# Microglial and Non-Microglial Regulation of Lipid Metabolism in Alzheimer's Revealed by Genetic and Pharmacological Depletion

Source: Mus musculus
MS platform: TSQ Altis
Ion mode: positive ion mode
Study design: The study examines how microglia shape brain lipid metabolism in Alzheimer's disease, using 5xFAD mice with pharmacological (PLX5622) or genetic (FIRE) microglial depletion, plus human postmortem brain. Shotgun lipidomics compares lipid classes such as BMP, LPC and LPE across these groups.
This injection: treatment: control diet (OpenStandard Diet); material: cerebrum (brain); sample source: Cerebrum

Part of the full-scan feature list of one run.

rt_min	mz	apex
5.65	626.9	2.4e5
5.66	674.3	6.1e5
5.66	638.5	3.2e5
5.66	706.6	2.8e5
5.66	894.2	2.6e5
5.66	905.6	2.6e5
5.66	935.1	2.4e5
5.68	892.6	5.6e5
5.68	827.2	2.7e5
5.68	908.2	2.6e5
5.68	964.6	2.4e5
5.68	637.7	2.3e5
5.69	944.0	4.2e5
5.69	844.9	4.0e5
5.69	898.0	3.4e5
5.69	727.8	2.9e5
5.69	719.1	2.7e5
5.69	986.1	2.6e5
5.70	672.8	3.8e5
5.70	707.3	3.8e5
5.70	854.2	3.4e5
5.70	750.0	3.1e5
5.70	990.0	2.4e5
5.70	667.4	2.4e5
5.70	963.8	2.3e5
5.72	954.4	2.8e5
5.72	998.7	2.7e5
5.72	868.5	2.6e5
5.72	656.9	2.4e5
5.72	983.4	2.3e5
5.73	950.0	4.4e5
5.73	708.1	3.2e5
5.73	990.9	2.5e5
5.73	950.7	2.5e5
5.73	979.6	2.5e5
5.73	904.0	2.4e5
5.74	752.0	4.8e5
5.74	885.3	3.3e5
5.74	663.3	3.0e5
5.74	877.8	2.9e5
5.74	995.7	2.7e5
5.74	951.7	2.7e5
5.74	906.8	2.5e5
5.76	855.7	8.3e5
5.76	687.8	4.5e5
5.77	732.5	3.9e5
5.77	919.6	3.5e5
5.77	887.0	3.1e5
5.77	896.8	3.1e5
5.77	875.6	2.8e5
5.77	988.9	2.5e5
5.77	636.9	2.3e5
5.78	619.4	5.0e5
5.78	973.8	4.9e5
5.78	715.4	4.8e5
5.78	691.2	3.9e5
5.78	846.3	3.4e5
5.78	685.6	3.3e5
5.78	929.6	3.2e5
5.78	825.5	3.2e5
5.78	905.8	3.2e5
5.78	904.9	2.9e5
5.78	993.9	2.7e5
5.78	710.9	2.7e5
5.78	998.3	2.6e5
5.78	925.6	2.6e5
5.78	956.8	2.5e5
5.78	864.4	2.5e5
5.78	871.2	2.2e5
5.80	983.9	4.8e5
5.80	748.4	4.2e5
5.80	956.3	2.6e5
5.80	635.2	2.2e5
5.81	941.2	2.4e5
5.81	982.9	2.4e5
5.81	978.9	2.3e5
5.81	981.3	2.3e5
5.82	926.5	3.4e5
5.82	884.1	3.2e5
5.82	863.8	3.0e5
5.82	870.2	3.0e5
5.82	888.6	2.7e5
5.84	869.7	5.1e5
5.84	916.7	3.4e5
5.84	657.3	3.2e5
5.84	718.2	3.2e5
5.84	895.7	3.0e5
5.84	999.4	3.0e5
5.84	625.5	2.7e5
5.85	675.0	3.7e5
5.85	935.0	2.9e5
5.85	923.9	2.7e5
5.85	658.1	2.6e5
5.85	654.5	2.6e5
5.85	880.9	2.4e5
5.86	910.9	3.3e5
5.88	670.9	2.7e5
5.88	958.2	2.6e5
5.88	829.0	2.4e5
5.89	778.2	5.5e5
